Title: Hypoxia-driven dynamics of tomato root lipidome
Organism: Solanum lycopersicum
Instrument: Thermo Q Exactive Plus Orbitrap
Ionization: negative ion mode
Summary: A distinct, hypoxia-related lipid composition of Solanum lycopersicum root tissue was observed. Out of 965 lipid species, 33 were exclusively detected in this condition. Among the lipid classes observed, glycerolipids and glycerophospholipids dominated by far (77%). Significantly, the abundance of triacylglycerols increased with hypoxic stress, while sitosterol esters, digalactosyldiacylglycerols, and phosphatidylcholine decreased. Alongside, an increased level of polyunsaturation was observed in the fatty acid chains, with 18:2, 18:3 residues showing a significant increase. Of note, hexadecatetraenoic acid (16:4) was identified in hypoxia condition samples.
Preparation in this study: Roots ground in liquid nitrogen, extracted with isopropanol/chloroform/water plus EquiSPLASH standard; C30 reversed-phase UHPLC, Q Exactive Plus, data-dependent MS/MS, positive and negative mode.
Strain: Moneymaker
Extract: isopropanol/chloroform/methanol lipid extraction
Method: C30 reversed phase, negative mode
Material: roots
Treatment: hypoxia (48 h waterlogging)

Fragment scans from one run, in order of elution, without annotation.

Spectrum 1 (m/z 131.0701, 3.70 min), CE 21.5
#mass	INTENSITY
131.0701	18
113.9249	100
99.9243	61
88.8734	5
87.0439	29
85.0644	12
84.1155	5

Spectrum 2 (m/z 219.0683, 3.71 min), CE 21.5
#mass	INTENSITY
219.2190	1
219.1749	100
219.1305	1

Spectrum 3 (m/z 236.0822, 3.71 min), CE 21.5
#mass	INTENSITY
236.0827	31
199.8508	20
190.9266	22
178.0399	100
176.0240	72
146.9380	19
145.9287	18
105.0281	15
103.9188	70
91.9297	20

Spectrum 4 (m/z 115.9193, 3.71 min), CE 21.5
#mass	INTENSITY
115.9193	100
99.9243	11
70.4408	2

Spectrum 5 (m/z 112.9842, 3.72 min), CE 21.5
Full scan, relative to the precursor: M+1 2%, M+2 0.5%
#mass	INTENSITY
112.9843	10
68.9942	100

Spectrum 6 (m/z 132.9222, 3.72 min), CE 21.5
#mass	INTENSITY
132.9221	20
116.9195	4
115.9193	100
100.9321	8

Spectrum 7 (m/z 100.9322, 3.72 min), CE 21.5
#mass	INTENSITY
100.9321	100
70.9167	2

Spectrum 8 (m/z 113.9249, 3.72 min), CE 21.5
#mass	INTENSITY
113.9249	100
105.9175	1
102.9831	1
97.9299	11
82.8741	1
79.9623	1
69.9976	14
68.9942	14

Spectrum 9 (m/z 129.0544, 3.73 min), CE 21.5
#mass	INTENSITY
129.0549	31
99.9245	90
85.0284	53
84.9839	26
70.9905	100

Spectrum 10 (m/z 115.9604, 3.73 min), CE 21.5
#mass	INTENSITY
115.9595	6
99.9243	100

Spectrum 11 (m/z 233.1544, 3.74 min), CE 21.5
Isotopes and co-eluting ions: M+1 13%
#mass	INTENSITY
233.1543	100
99.0071	1
83.0487	1

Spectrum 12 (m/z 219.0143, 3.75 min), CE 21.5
#mass	INTENSITY
70.0282	100

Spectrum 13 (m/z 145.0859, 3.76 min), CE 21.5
#mass	INTENSITY
116.9272	4
116.9194	11
115.9193	100
101.9323	4
100.9321	38
99.9243	7

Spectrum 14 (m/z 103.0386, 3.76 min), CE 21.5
#mass	INTENSITY
103.0386	30
100.9245	100
99.9244	17
57.0331	36

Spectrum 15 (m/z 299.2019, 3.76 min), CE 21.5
#mass	INTENSITY
299.2015	100
296.2043	3
208.8693	3
194.0933	2
155.1218	2
77.1016	2
75.0701	3
75.0071	3
73.0745	3
73.0705	3

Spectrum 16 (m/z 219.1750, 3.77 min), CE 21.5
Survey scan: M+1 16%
#mass	INTENSITY
219.2186	1
219.1749	100
219.1304	1
218.8504	1

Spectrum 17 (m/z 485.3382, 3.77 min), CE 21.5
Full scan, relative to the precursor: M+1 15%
#mass	INTENSITY
485.3385	95
361.8278	4
288.2927	100
219.0269	5
214.0466	4
196.0367	10
160.0207	4
117.8577	5
110.9876	4
53.9273	6

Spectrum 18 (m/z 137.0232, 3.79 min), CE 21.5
#mass	INTENSITY
137.0231	94
99.9243	23
93.0330	100
63.9080	15

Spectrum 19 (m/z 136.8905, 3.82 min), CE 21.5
#mass	INTENSITY
136.8905	100
93.0329	6
91.9691	1
70.9847	1

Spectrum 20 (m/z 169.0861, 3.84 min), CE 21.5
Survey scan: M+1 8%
#mass	INTENSITY
169.0861	34
163.9266	3
134.9242	3
134.8934	7
126.0990	4
125.0958	100
123.0805	4
71.0488	5

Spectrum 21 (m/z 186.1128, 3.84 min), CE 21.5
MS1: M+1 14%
#mass	INTENSITY
186.1126	100
158.8921	5
142.8969	3
141.9041	3
139.8876	4
127.8535	3
125.0959	67
99.9243	4
59.0124	2

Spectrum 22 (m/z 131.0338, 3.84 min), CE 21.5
#mass	INTENSITY
131.0338	22
113.9249	100
113.0231	7
100.8659	5
99.9243	60
87.0437	50
85.0644	15
53.0306	4

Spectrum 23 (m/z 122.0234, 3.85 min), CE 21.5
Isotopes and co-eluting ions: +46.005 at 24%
#mass	INTENSITY
122.0232	100
94.0283	33
92.7936	9
88.1877	8
70.6459	64
67.8170	8
63.5928	8
54.6933	9
53.8202	8
52.7954	8

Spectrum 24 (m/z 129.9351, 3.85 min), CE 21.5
#mass	INTENSITY
113.9249	100
107.9786	13
99.9242	20
85.6703	14
70.5684	92
69.3114	12
53.4276	12

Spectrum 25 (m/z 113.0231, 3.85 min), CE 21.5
#mass	INTENSITY
68.9942	100

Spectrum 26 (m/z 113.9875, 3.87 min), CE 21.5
#mass	INTENSITY
113.9877	16
97.9298	68
92.0384	5
79.8772	5
69.9976	66
68.9943	100
58.0416	4

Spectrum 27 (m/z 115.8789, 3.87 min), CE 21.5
#mass	INTENSITY
99.9243	100
71.0527	6

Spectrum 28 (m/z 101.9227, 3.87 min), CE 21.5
#mass	INTENSITY
101.9227	35
99.9243	100

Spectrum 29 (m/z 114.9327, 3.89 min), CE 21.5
#mass	INTENSITY
114.9327	100
99.9243	91
97.9299	8
68.9942	7

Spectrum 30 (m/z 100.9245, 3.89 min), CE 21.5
#mass	INTENSITY
100.9246	100
83.9294	1

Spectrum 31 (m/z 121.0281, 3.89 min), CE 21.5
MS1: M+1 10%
#mass	INTENSITY
121.0281	100
111.1305	1
100.9247	1
94.0284	2
70.0225	12
70.0184	2
57.0415	1

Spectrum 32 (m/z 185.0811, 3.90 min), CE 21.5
#mass	INTENSITY
185.0811	78
156.8936	37
141.9038	9
141.0909	100
140.8987	23
138.8896	13
126.8901	8
125.0958	25
123.0801	17
113.0954	7

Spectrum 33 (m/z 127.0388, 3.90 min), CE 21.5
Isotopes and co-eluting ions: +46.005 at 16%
#mass	INTENSITY
127.0386	79
124.9569	38
115.9013	33
85.0024	38
83.0485	100

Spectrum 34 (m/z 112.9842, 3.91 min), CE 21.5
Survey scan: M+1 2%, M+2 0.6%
#mass	INTENSITY
112.9842	9
68.9942	100

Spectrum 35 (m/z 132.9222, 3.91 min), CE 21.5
#mass	INTENSITY
132.9221	20
116.9193	5
115.9193	100
100.9322	9

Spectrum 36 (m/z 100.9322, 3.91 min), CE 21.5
#mass	INTENSITY
100.9322	100
83.9290	1

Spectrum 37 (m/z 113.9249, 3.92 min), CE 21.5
#mass	INTENSITY
113.9249	100
97.9299	10
70.0284	1
69.9976	14
68.9942	16

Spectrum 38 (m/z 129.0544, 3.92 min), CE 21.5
#mass	INTENSITY
129.0543	50
101.0233	20
99.9243	96
85.0280	49
84.9837	41
71.0225	100

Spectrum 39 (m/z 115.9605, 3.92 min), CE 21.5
#mass	INTENSITY
115.9566	5
99.9243	100

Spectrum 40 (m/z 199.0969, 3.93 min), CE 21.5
#mass	INTENSITY
199.0967	100
182.8563	17
156.8936	46
155.1068	87
154.9314	18
154.8940	23
152.9149	26
110.9414	60
99.9245	41
96.9243	56

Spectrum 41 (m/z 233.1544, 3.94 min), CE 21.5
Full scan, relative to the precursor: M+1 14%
#mass	INTENSITY
233.1543	100
188.9425	1
159.0651	1
83.0486	1

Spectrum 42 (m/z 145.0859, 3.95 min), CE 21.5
#mass	INTENSITY
116.9273	5
116.9195	11
115.9193	100
101.9323	4
100.9322	38
99.9243	7

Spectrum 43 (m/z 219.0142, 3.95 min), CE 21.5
#mass	INTENSITY
186.8873	100

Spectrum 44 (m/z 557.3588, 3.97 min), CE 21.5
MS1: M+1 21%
#mass	INTENSITY
557.3583	100
403.2211	4
288.2927	67
275.7720	5
268.0594	6
80.9243	4
61.9300	5

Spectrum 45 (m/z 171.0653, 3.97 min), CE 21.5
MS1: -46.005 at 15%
#mass	INTENSITY
171.0651	42
139.9526	10
127.1116	19
127.0752	100
115.9194	15
114.9323	16
113.9247	26
109.0644	14
104.1442	10
53.0154	10

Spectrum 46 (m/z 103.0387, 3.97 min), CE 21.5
#mass	INTENSITY
103.0385	36
100.9245	100
99.9244	13
88.9857	9
61.9376	9
57.0331	45

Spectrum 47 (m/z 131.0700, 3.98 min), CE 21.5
#mass	INTENSITY
131.0699	15
113.9249	100
99.9243	52
98.9377	6
87.0436	23
85.0644	5
54.0361	4
51.0050	4

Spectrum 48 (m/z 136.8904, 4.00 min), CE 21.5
#mass	INTENSITY
136.8905	100
93.0330	9

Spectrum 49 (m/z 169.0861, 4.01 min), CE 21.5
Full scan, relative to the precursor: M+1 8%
#mass	INTENSITY
169.0859	44
134.8936	5
125.0959	100
125.0595	8
73.0272	4
71.0487	4
50.9963	3
50.0373	4

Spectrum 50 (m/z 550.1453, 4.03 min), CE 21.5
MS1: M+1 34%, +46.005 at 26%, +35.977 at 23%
#mass	INTENSITY
505.1478	30
349.0845	8
144.9224	34
144.8703	8
129.8642	5
115.9194	100
100.9320	27
99.9242	10
85.8846	6
69.1017	6

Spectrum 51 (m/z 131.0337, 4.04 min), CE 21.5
#mass	INTENSITY
131.0338	10
113.9249	100
108.8974	3
99.9243	54
98.9376	7
87.0437	22
85.0645	9
70.9365	7
70.9323	19

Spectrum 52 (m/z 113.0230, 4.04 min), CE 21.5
#mass	INTENSITY
68.9942	100

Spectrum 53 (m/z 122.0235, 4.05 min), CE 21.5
#mass	INTENSITY
122.0234	100
94.0283	40
84.8989	7
53.9509	7

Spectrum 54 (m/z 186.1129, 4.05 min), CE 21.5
#mass	INTENSITY
186.1126	100
158.8926	6
142.8969	3
127.8875	4
125.0959	57
116.9274	3
99.9243	4
60.0811	4
59.0122	3

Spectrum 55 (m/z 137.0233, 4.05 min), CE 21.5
#mass	INTENSITY
137.0233	97
122.8755	14
93.0439	19
93.0330	100

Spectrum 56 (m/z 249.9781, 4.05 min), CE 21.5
#mass	INTENSITY
204.9804	60
103.9188	100
78.8850	34

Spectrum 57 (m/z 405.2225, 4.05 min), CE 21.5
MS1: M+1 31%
#mass	INTENSITY
405.2226	100
394.7011	2
279.2704	2
69.0846	36

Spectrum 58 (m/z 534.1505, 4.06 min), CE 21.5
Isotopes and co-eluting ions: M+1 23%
#mass	INTENSITY
516.1417	5
506.1603	6
504.1420	10
502.1232	5
490.1587	10
488.1444	100
486.1313	7
472.1522	6
116.9269	7
99.9241	6

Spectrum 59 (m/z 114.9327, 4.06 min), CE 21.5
#mass	INTENSITY
114.9327	100
99.9243	82
97.9299	10
68.9943	8

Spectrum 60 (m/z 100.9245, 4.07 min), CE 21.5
#mass	INTENSITY
100.9630	1
100.9321	100
100.9246	35
100.8980	1
99.9243	31

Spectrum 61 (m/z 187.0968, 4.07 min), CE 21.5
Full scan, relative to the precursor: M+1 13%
#mass	INTENSITY
187.0968	100
159.8926	8
158.8915	4
143.8979	7
125.0958	45
113.9249	6
99.9243	4
98.9376	4
97.9298	4
70.9162	9

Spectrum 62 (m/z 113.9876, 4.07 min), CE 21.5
#mass	INTENSITY
113.9875	19
97.9298	64
95.0567	4
87.0866	3
69.9976	85
68.9942	100

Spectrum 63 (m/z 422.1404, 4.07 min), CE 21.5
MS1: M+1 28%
#mass	INTENSITY
377.1427	100
342.3138	6
220.7812	6
144.9224	54
115.9191	59
115.8694	5
100.9321	17
99.9243	81
71.0577	5
71.0544	32

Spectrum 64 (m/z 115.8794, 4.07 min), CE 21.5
#mass	INTENSITY
115.8825	5
99.9243	100

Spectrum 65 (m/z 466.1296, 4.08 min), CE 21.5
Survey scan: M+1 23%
#mass	INTENSITY
466.1300	100
457.2525	5
361.0596	11
269.2487	37
232.1124	4
160.8039	4
102.9445	4
70.9392	6
70.9351	19
68.9992	4

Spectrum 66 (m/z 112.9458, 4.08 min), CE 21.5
#mass	INTENSITY
68.9942	100

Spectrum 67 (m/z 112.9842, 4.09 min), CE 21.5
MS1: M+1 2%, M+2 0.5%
#mass	INTENSITY
112.9842	9
68.9942	100

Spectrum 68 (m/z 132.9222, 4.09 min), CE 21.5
#mass	INTENSITY
132.9221	21
116.9195	5
115.9193	100
100.9321	10

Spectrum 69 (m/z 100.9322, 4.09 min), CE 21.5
#mass	INTENSITY
100.9322	100
83.9293	1

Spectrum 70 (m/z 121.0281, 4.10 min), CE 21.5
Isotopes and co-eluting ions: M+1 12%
#mass	INTENSITY
121.0282	100
94.0284	3
78.0613	1

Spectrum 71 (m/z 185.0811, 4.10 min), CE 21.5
#mass	INTENSITY
185.0813	67
156.8938	39
141.9044	8
141.0909	100
140.8985	30
139.8878	14
125.0957	22
123.0802	10
71.0571	39
66.9147	8

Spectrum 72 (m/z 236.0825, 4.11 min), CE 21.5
#mass	INTENSITY
236.0847	20
190.9272	22
178.0398	100
176.0244	76
174.0085	21
145.9294	37
103.9186	95
87.9238	34
70.9228	16

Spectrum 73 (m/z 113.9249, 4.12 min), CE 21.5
#mass	INTENSITY
113.9249	100
97.9299	11
69.9976	17
68.9942	17

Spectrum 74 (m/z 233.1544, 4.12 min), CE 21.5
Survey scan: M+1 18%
#mass	INTENSITY
233.1542	100
207.8543	1
188.9410	1
159.0650	1
107.0869	1

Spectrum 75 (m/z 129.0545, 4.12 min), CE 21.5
#mass	INTENSITY
129.0540	42
112.8508	23
99.9243	100
85.0280	55
84.9835	50
84.9369	32
81.9526	25
77.0293	23
66.9204	26

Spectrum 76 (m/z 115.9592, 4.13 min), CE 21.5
#mass	INTENSITY
115.9612	6
99.9243	100

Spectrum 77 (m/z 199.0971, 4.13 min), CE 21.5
#mass	INTENSITY
199.0962	100
188.2246	16
156.8936	36
155.1064	58
152.9149	21
110.9415	66
99.9245	35
96.9245	54
71.0241	60
71.0199	27

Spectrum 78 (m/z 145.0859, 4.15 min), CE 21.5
#mass	INTENSITY
116.9272	4
116.9194	11
115.9193	100
101.9323	4
100.9322	37
99.9243	6

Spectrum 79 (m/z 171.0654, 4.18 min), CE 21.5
#mass	INTENSITY
171.0649	40
127.1119	16
127.0752	100
115.9193	19
114.9324	11
109.0646	16
59.0123	9

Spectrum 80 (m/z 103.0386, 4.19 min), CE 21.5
#mass	INTENSITY
103.0386	53
100.9244	100
99.9240	18
62.0354	11
57.0332	58

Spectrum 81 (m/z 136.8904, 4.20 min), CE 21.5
#mass	INTENSITY
136.8905	100
93.0330	6
77.8722	1

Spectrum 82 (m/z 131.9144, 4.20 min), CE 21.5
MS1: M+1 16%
#mass	INTENSITY
115.9193	100
100.9322	7
99.9242	9

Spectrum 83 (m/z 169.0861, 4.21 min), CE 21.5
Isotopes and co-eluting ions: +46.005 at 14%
#mass	INTENSITY
169.0858	42
134.8937	7
126.0999	5
125.0958	100
125.0594	8
97.0645	5
71.0486	8

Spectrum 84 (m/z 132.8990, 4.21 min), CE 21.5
#mass	INTENSITY
132.8998	2
116.9196	4
115.9193	100
100.9322	8

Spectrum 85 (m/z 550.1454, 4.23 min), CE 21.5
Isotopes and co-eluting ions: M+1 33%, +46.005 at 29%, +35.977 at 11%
#mass	INTENSITY
505.1479	20
488.1426	7
186.0780	6
144.9224	39
141.8349	5
115.9193	100
100.9322	45
99.9246	13
77.8710	6
71.0237	25

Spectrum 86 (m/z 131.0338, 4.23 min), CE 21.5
#mass	INTENSITY
131.0337	9
113.9249	100
99.9244	35
98.9373	6
87.0436	19
85.0644	8

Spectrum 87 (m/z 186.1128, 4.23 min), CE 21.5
#mass	INTENSITY
186.1126	100
158.8923	10
142.8968	7
142.0945	4
141.9039	3
139.8877	3
125.0959	58
115.9189	3
110.0731	3
97.9135	3

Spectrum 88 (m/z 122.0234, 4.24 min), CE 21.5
#mass	INTENSITY
122.0234	100
94.0285	45
82.0674	7

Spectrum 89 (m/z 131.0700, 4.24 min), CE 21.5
#mass	INTENSITY
131.0701	17
113.9249	100
99.9244	56
98.9376	6
87.0436	20
85.0644	10
71.0880	16
69.0332	3

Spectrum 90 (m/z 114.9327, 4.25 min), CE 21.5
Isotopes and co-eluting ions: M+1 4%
#mass	INTENSITY
114.9327	100
99.9243	88
97.9300	9
68.9943	8

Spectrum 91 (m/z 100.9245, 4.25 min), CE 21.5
#mass	INTENSITY
100.9246	100
83.9294	2
70.9153	4
70.9111	2

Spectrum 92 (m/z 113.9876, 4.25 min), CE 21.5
#mass	INTENSITY
113.9875	17
97.9298	60
70.9250	3
69.9976	84
68.9942	100

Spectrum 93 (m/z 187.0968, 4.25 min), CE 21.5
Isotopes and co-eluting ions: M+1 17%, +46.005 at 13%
#mass	INTENSITY
187.0968	100
169.0866	3
159.8930	9
158.8917	6
143.8975	4
142.8971	3
125.0958	43
113.9245	5
99.9245	4
98.9375	3

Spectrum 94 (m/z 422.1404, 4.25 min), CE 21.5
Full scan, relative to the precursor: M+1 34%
#mass	INTENSITY
377.1424	100
333.0377	5
179.1613	5
144.9222	52
134.9555	5
115.9194	49
100.9320	22
99.9243	84
78.0830	4

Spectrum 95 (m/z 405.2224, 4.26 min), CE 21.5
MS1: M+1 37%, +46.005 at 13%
#mass	INTENSITY
405.2223	100
87.0805	1
70.8818	5
70.8776	2

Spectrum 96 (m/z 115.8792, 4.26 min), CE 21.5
#mass	INTENSITY
115.8792	6
99.9243	100
71.0539	5

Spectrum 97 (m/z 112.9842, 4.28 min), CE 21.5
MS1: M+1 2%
#mass	INTENSITY
112.9842	10
68.9942	100

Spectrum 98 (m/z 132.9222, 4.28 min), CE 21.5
#mass	INTENSITY
132.9222	19
116.9194	6
115.9193	100
100.9322	10

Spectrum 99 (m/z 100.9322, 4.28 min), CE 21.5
#mass	INTENSITY
100.9635	1
100.9321	100
100.9246	26
100.8976	1
99.9243	24

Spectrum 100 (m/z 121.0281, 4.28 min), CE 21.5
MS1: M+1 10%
#mass	INTENSITY
121.0282	100
94.0286	3
74.0098	1

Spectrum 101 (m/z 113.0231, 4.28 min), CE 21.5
#mass	INTENSITY
68.9942	100

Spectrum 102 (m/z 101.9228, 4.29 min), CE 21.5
#mass	INTENSITY
101.9227	45
99.9243	100

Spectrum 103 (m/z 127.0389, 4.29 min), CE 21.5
#mass	INTENSITY
127.0381	52
83.0486	100

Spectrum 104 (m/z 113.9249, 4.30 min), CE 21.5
#mass	INTENSITY
113.9249	100
112.0726	1
109.0400	1
97.9298	13
94.0328	1
69.9976	17
68.9942	17

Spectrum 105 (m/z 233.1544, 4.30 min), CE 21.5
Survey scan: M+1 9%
#mass	INTENSITY
233.1542	100
153.9068	1
93.9922	1
83.0484	1
59.0532	1

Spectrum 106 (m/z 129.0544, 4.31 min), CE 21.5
#mass	INTENSITY
129.0541	36
101.0225	33
99.9244	100
91.0014	23
85.0281	54
84.9838	46

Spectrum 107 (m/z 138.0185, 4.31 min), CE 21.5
#mass	INTENSITY
138.0184	100
111.0079	6
108.0199	7
70.9346	22
69.0827	4

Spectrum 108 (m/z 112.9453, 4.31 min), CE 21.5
#mass	INTENSITY
68.9942	100

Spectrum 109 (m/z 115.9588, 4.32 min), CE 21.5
#mass	INTENSITY
115.9596	6
99.9243	100
70.9395	10

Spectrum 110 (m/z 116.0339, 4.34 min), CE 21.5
#mass	INTENSITY
100.9245	5
99.9243	100

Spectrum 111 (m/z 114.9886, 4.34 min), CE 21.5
#mass	INTENSITY
99.9243	100
97.9298	10
68.9942	5

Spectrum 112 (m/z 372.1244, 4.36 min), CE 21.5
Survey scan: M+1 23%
#mass	INTENSITY
327.1265	100
304.1247	7
200.8582	16
181.2094	5
144.9220	38
115.9192	36
100.9320	19
100.1046	6
99.9243	67

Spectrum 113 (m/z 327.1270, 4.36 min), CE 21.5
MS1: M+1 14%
#mass	INTENSITY
327.1270	100
283.1401	2
267.1172	2
116.9271	12
115.9189	2
83.0486	2
75.0073	4

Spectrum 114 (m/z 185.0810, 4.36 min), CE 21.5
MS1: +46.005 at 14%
#mass	INTENSITY
185.0806	59
156.8939	42
141.0910	100
140.8985	26
139.8884	9
138.8900	10
125.0957	13
99.9247	10
70.0757	15
70.0716	50

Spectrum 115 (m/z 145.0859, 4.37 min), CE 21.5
#mass	INTENSITY
116.9273	4
116.9194	9
115.9193	100
101.9322	9
101.0591	2
100.9321	82
99.9242	10

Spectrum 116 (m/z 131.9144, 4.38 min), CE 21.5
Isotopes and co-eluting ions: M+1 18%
#mass	INTENSITY
115.9193	100
100.9322	6
99.9242	8

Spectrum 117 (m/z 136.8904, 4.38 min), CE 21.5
#mass	INTENSITY
136.8904	100
95.0686	2
93.0329	9

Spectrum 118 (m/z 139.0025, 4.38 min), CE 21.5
#mass	INTENSITY
139.0026	91
114.8995	40
111.0073	100
63.0001	34
